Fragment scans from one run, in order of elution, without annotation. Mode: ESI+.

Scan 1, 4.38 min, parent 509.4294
154.108  29; 356.285  100; 357.148  4; 465.237  6; 478.353  30; 491.348  8

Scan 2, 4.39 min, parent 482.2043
101.926  9; 128.945  9; 133.883  9; 140.143  100; 141.062  9; 167.199  10; 178.005  11; 220.175  10; 234.765  10; 325.077  11; 331.111  11; 338.877  12; 339.251  43; 342.264  18; 351.246  10; 400.165  9; 410.823  10; 414.273  9; 433.263  13; 453.083  20; 467.544  8; 467.566  9

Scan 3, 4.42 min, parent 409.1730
331.130  61; 374.364  9; 377.053  100; 391.296  14; 392.275  7

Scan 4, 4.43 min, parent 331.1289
83.048  15; 101.032  6; 174.991  85; 181.038  8; 227.018  9; 231.052  46; 275.079  100; 313.228  4

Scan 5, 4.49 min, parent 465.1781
331.050  5; 387.100  68; 409.028  20; 433.057  100

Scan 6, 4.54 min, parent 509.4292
154.077  33; 356.267  100; 453.069  17; 478.325  30; 491.176  9

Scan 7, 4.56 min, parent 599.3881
166.058  5; 184.126  63; 216.090  25; 298.197  100; 302.125  11; 385.261  24; 467.350  13; 499.252  37; 541.197  5

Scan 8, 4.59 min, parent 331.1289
83.016  13; 101.025  6; 174.960  70; 181.076  8; 226.990  9; 231.077  43; 275.111  100

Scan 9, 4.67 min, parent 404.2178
91.081  7; 149.846  10; 164.174  8; 261.116  14; 270.700  9; 272.203  18; 273.327  21; 284.333  7; 286.101  26; 291.152  16; 306.715  12; 315.209  7; 319.768  18; 323.044  32; 329.305  8; 333.400  21; 334.279  9; 342.238  7; 344.131  8; 347.229  51; 348.318  29; 359.200  8; 367.732  7; 368.402  9; 374.273  7; 385.720  13; 386.352  100; 387.335  68

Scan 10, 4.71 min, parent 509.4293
154.027  32; 356.188  100; 369.071  4; 452.997  65; 478.313  29; 491.178  7

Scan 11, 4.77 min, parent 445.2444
297.237  6; 319.125  7; 333.067  11; 361.201  4; 362.884  9; 383.292  4; 385.008  15; 386.846  7; 399.307  8; 403.143  7; 409.283  43; 426.653  23; 427.322  100; 428.351  7; 429.110  4

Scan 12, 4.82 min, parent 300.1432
70.007  26; 90.119  69; 107.077  29; 109.019  5; 144.097  12; 149.008  13; 155.839  12; 171.107  9; 188.160  15; 194.160  22; 199.084  20; 218.090  16; 229.005  16; 240.218  63; 241.993  54; 244.194  66; 246.223  33; 257.051  7; 258.208  21; 268.126  11; 272.310  26; 283.209  100; 284.754  13

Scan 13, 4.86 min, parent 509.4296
154.078  29; 356.230  100; 453.073  37; 478.289  27; 491.287  7

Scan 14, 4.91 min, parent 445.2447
128.955  22; 167.094  23; 208.174  23; 209.844  23; 234.257  24; 391.295  32; 409.307  55; 427.319  100

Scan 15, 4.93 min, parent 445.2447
197.143  7; 220.966  14; 247.105  6; 250.160  9; 300.253  5; 319.153  8; 329.341  9; 333.185  31; 344.084  5; 357.310  9; 362.908  15; 366.382  12; 369.357  7; 375.355  6; 385.054  36; 387.007  25; 391.380  13; 392.457  6; 399.404  10; 401.304  26; 409.229  78; 409.950  7; 414.076  6; 417.311  8; 418.882  5; 427.277  100; 429.073  34; 436.780  10

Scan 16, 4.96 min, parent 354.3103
103.037  100; 121.115  7; 127.133  13; 150.010  14; 151.122  8; 167.077  29; 175.087  26; 194.160  36; 238.093  16; 239.115  36; 248.227  10; 253.951  10; 255.079  9; 261.248  4; 262.276  17; 283.220  9; 294.171  22; 294.979  11; 296.252  10; 297.033  4; 299.142  14; 309.328  42; 312.195  14; 316.254  5; 318.121  29; 322.385  9; 336.135  44; 337.264  77

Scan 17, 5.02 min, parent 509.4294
154.068  27; 356.264  100; 453.083  13; 478.376  26; 491.314  10

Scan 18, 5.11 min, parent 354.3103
91.010  9; 103.088  100; 147.151  8; 173.148  6; 175.055  26; 179.175  6; 225.147  9; 227.177  5; 248.309  12; 269.226  7; 292.351  11; 308.220  4; 313.893  8; 317.213  9; 336.344  30; 337.330  35

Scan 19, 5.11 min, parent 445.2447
117.956  32; 128.954  35; 159.871  27; 202.963  59; 204.938  40; 409.310  95; 427.318  100

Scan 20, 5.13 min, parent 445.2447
202.891  9; 208.125  5; 309.117  7; 328.250  4; 331.305  5; 333.144  14; 361.080  5; 385.231  25; 386.340  8; 389.201  7; 401.180  17; 409.239  42; 417.388  4; 427.174  100; 428.172  14; 429.105  35; 436.828  7

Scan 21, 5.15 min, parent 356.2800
81.071  6; 123.068  100; 140.185  78; 154.141  35; 199.019  6; 230.143  5; 231.031  5; 270.216  7; 287.776  5; 297.214  13; 311.369  5; 325.226  10; 334.823  4; 338.369  8; 339.387  10

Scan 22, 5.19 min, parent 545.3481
485.330  11; 486.941  6; 503.315  4; 509.393  100; 513.471  8; 526.794  9; 527.513  14; 528.493  4; 536.455  6; 537.065  5; 545.349  24

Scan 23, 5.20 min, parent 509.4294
154.007  30; 356.187  100; 453.205  6; 478.249  30; 491.135  6

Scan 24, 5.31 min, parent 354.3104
103.078  47; 113.001  33; 139.963  4; 175.180  98; 183.129  11; 193.131  10; 196.207  14; 204.994  6; 212.139  13; 235.200  22; 238.279  10; 241.111  14; 256.190  7; 260.126  6; 266.206  15; 266.979  14; 280.250  31; 285.170  7; 286.117  25; 294.065  58; 296.262  37; 308.150  8; 311.328  8; 312.003  27; 313.348  18; 318.283  100; 336.173  20; 337.255  82

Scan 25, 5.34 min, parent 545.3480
252.091  4; 295.757  5; 305.258  6; 391.025  5; 445.536  5; 472.352  9; 478.056  9; 478.999  9; 485.146  14; 486.299  6; 487.201  5; 509.458  100; 527.227  28; 528.137  11

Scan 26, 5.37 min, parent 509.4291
154.048  31; 356.220  100; 453.141  14; 478.322  30; 491.295  7

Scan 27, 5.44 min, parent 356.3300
81.041  12; 98.062  6; 123.105  100; 140.105  100; 154.189  31; 198.092  6; 199.179  13; 203.129  7; 216.973  4; 256.130  8; 274.150  6; 297.018  4; 311.343  9; 318.180  18; 338.237  12; 339.139  21; 341.067  4

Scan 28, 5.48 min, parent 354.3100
89.973  4; 100.022  7; 103.064  69; 159.045  12; 182.178  5; 206.032  12; 223.781  12; 248.218  21; 253.985  10; 270.118  5; 284.188  6; 291.243  7; 293.176  5; 294.096  5; 296.299  19; 297.231  30; 309.255  5; 310.357  13; 312.271  14; 318.326  100; 322.363  13; 336.234  52; 337.346  71; 340.873  7

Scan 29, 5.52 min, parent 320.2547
147.101  6; 247.089  4; 262.948  21; 264.035  100; 274.275  10; 278.202  8; 285.217  5; 302.312  24; 303.190  12

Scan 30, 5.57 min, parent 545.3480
184.124  5; 186.082  5; 403.405  6; 413.316  5; 415.345  5; 429.048  5; 437.364  7; 444.762  8; 445.380  6; 485.143  16; 487.111  12; 489.152  5; 509.396  100; 513.244  5; 526.807  16; 527.511  8

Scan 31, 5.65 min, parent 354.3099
103.128  100; 133.921  11; 140.161  5; 151.089  10; 157.116  10; 175.054  21; 222.188  61; 238.947  7; 241.275  8; 267.054  23; 280.280  8; 293.929  13; 296.266  49; 297.357  9; 298.307  8; 309.204  32; 318.217  70; 336.327  58; 337.137  5

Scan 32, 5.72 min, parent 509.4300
154.057  27; 356.240  100; 453.198  26; 454.255  7; 478.358  28; 491.409  5

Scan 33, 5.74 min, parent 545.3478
184.881  8; 249.221  5; 266.033  5; 269.176  4; 383.371  7; 386.895  17; 401.368  5; 429.121  6; 432.367  5; 433.376  22; 444.108  4; 471.092  14; 485.214  9; 486.155  11; 487.414  7; 501.851  6; 509.436  100; 517.377  10; 527.310  60

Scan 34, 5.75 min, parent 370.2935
81.052  14; 98.094  7; 123.045  99; 154.056  43; 199.111  31; 217.095  6; 370.292  100

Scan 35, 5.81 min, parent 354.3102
88.096  5; 103.089  49; 116.104  15; 164.041  8; 175.152  13; 196.007  15; 219.863  4; 220.926  14; 228.040  14; 242.241  6; 251.154  13; 262.020  5; 266.240  6; 268.968  18; 280.254  21; 295.757  63; 309.251  17; 318.199  100; 336.263  78; 337.193  33

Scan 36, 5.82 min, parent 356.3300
77.092  5; 78.988  7; 94.096  10; 98.049  7; 122.992  100; 123.863  8; 140.122  70; 151.177  4; 154.062  17; 199.129  9; 203.113  7; 226.175  4; 231.095  4; 245.238  10; 263.293  5; 300.131  6; 310.350  8; 318.239  5; 324.400  4; 325.266  8; 338.325  21; 339.335  7

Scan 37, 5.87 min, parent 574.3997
277.153  7; 279.137  4; 320.322  6; 377.252  5; 378.440  8; 399.455  6; 419.275  34; 420.361  37; 431.226  31; 451.316  73; 452.340  95; 463.360  5; 483.495  5; 484.351  6; 487.211  100; 489.092  5; 492.217  5; 503.499  5; 514.012  11; 515.209  6; 516.250  13; 524.386  6; 537.772  16; 538.508  6; 542.422  15; 555.442  33; 556.416  53; 557.370  15

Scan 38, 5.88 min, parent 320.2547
263.049  55; 264.034  100; 302.176  8

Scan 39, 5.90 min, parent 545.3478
135.024  10; 156.108  5; 185.166  13; 263.136  10; 276.967  12; 303.260  24; 317.038  9; 365.391  6; 373.254  11; 374.786  14; 389.293  12; 399.359  10; 420.113  27; 473.364  5; 484.317  18; 485.215  6; 487.152  12; 488.238  25; 489.256  5; 508.512  11; 509.504  100; 526.328  55; 527.517  72; 528.529  15

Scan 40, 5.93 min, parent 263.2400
81.082  8; 95.049  9; 109.033  11; 121.050  8; 123.032  10; 134.994  7; 137.036  6; 147.050  4; 149.076  13; 151.038  7; 161.090  5; 163.082  13; 165.101  9; 175.121  7; 189.116  6; 245.190  100

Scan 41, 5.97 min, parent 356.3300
122.999  65; 139.976  100; 141.097  13; 154.159  18; 185.194  8; 199.058  20; 282.180  5; 288.081  7; 297.243  7; 300.058  8; 310.269  6; 338.369  16; 339.141  27

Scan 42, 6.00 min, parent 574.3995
431.196  25; 481.001  18; 481.795  14; 487.172  100; 511.277  4; 539.301  6; 555.316  21; 556.369  37

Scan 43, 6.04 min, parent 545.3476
223.193  5; 325.263  4; 342.262  5; 356.187  8; 385.198  6; 428.865  5; 430.507  4; 499.278  8; 509.367  100; 522.355  8; 526.387  6; 527.343  49; 528.472  7

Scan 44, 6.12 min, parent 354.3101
103.028  33; 116.014  100; 175.130  15; 186.139  5; 219.178  5; 262.264  4; 279.192  8; 280.261  19; 293.809  5; 295.369  9; 310.355  5; 313.015  17; 318.370  16; 322.047  6; 325.180  7; 336.408  27; 337.283  42

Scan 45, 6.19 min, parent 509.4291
122.983  4; 153.999  32; 356.214  100; 478.300  31; 491.320  8

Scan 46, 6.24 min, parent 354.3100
103.103  38; 109.934  7; 116.025  100; 213.266  4; 214.113  10; 220.130  6; 239.109  9; 265.195  7; 267.100  9; 294.192  8; 296.343  11; 308.316  21; 309.150  5; 311.158  10; 336.247  29; 337.356  38

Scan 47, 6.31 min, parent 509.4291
122.988  5; 154.034  31; 356.185  100; 478.307  27; 491.259  8

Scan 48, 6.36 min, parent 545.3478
184.005  100; 184.975  19; 509.325  7; 526.293  21; 527.273  61

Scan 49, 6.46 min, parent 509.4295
154.062  30; 356.270  100; 478.376  32; 491.440  6

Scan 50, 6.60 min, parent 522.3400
184.073  100; 185.077  39; 186.077  26; 458.407  5

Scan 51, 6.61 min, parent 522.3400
184.011  100; 185.019  42; 186.000  29; 485.334  5; 486.334  5; 503.343  13; 504.276  93

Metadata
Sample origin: Homo sapiens
Acquired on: LTQ Velos ETD
Preparation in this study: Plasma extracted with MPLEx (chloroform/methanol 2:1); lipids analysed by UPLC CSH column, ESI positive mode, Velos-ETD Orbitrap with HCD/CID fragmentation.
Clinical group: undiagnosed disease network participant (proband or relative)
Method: LC-MS/MS lipidomics, positive mode
Material: blood plasma
Project: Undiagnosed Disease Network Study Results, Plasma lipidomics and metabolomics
